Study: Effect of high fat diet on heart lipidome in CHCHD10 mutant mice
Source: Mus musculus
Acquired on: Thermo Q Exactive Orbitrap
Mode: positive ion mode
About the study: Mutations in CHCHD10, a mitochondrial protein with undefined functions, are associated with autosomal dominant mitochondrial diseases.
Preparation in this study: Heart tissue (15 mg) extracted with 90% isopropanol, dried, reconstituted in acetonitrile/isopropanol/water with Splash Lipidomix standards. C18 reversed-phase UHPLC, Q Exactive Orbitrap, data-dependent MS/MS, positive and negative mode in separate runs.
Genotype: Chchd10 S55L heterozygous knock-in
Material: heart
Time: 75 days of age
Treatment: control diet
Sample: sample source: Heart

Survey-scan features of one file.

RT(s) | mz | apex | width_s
323 | 512.334 | 9.4e5 | 7
323 | 442.335 | 3.2e5 | 6
324 | 1021.621 | 2.4e6 | 6
324 | 399.249 | 1.1e6 | 8
324 | 593.339 | 6.3e5 | 6
325 | 610.348 | 4.2e6 | 8
325 | 1043.604 | 1.4e6 | 6
325 | 1027.574 | 8.0e5 | 5
325 | 389.303 | 5.5e5 | 8
325 | 564.247 | 4.1e5 | 6
326 | 524.273 | 4.7e6 | 8
326 | 361.272 | 2.8e6 | 7
326 | 452.275 | 2.0e6 | 8
326 | 572.333 | 1.2e6 | 6
326 | 1003.575 | 9.8e5 | 6
326 | 540.248 | 8.9e5 | 6
326 | 1025.556 | 4.7e5 | 5
326 | 591.324 | 4.0e5 | 5
326 | 1049.556 | 3.9e5 | 3
327 | 554.286 | 2.1e6 | 7
327 | 546.256 | 7.4e5 | 6
327 | 536.333 | 6.2e5 | 7
327 | 632.330 | 3.0e5 | 5
328 | 576.268 | 3.2e5 | 5
328 | 474.258 | 3.0e5 | 5
330 | 339.288 | 1.8e6 | 8
330 | 599.317 | 7.7e5 | 9
330 | 621.301 | 5.2e5 | 5
330 | 581.307 | 4.5e5 | 6
331 | 300.289 | 5.2e6 | 8
331 | 785.586 | 8.3e5 | 6
331 | 734.567 | 5.7e5 | 10
331 | 326.377 | 3.2e5 | 7
331 | 389.111 | 2.8e5 | 7
332 | 555.291 | 2.3e6 | 8
332 | 979.575 | 6.1e5 | 7
332 | 502.329 | 5.4e5 | 15
333 | 559.297 | 5.3e6 | 8
333 | 500.273 | 5.2e6 | 8
333 | 337.272 | 4.6e6 | 7
333 | 997.621 | 2.1e6 | 6
333 | 1061.651 | 2.1e6 | 6
333 | 862.554 | 1.6e6 | 7
333 | 1019.604 | 1.2e6 | 6
333 | 573.302 | 1.1e6 | 8
333 | 955.575 | 1.1e6 | 5
333 | 516.248 | 7.9e5 | 8
333 | 595.284 | 7.3e5 | 7
333 | 343.223 | 7.2e5 | 9
333 | 522.256 | 6.9e5 | 9
333 | 548.333 | 6.2e5 | 6
333 | 977.557 | 4.9e5 | 5
333 | 412.341 | 4.5e5 | 9
333 | 675.443 | 3.9e5 | 7
334 | 303.231 | 6.6e6 | 7
334 | 528.307 | 2.9e6 | 7
334 | 468.367 | 1.1e6 | 12
334 | 470.383 | 6.9e5 | 7
334 | 313.273 | 6.7e5 | 7
334 | 550.288 | 6.5e5 | 3
334 | 285.220 | 4.0e5 | 8
334 | 503.330 | 4.0e5 | 9
334 | 1064.670 | 3.3e5 | 5
334 | 643.272 | 3.3e5 | 9
335 | 586.348 | 5.0e6 | 7
335 | 508.338 | 1.7e6 | 6
335 | 365.205 | 4.6e5 | 7
337 | 530.286 | 9.5e5 | 7
337 | 608.331 | 4.7e5 | 6
338 | 398.325 | 3.3e6 | 8
338 | 482.323 | 3.2e6 | 8
338 | 450.356 | 2.2e6 | 7
339 | 284.330 | 3.0e6 | 8
339 | 678.476 | 2.7e5 | 8
340 | 1065.684 | 3.1e5 | 6
341 | 584.310 | 2.6e6 | 8
341 | 581.307 | 2.0e6 | 7
341 | 599.317 | 1.3e6 | 7
341 | 621.300 | 8.8e5 | 8
341 | 279.279 | 4.2e5 | 7
341 | 758.027 | 3.2e5 | 6
341 | 372.346 | 2.7e5 | 7
342 | 592.336 | 4.3e6 | 7
342 | 608.309 | 1.8e6 | 7
342 | 584.331 | 9.6e5 | 8
344 | 339.288 | 5.1e6 | 8
344 | 533.284 | 1.5e6 | 8
344 | 511.302 | 1.4e6 | 7
344 | 493.291 | 5.3e5 | 8
344 | 612.365 | 4.8e5 | 7
344 | 600.303 | 3.3e5 | 7
345 | 596.369 | 5.7e6 | 7
345 | 618.351 | 6.0e5 | 7
345 | 555.266 | 4.1e5 | 11
345 | 664.428 | 2.9e5 | 6
346 | 305.247 | 5.1e5 | 7
347 | 485.286 | 2.3e6 | 8
347 | 467.276 | 2.1e6 | 8
347 | 313.273 | 1.8e6 | 8
347 | 507.269 | 1.6e6 | 8
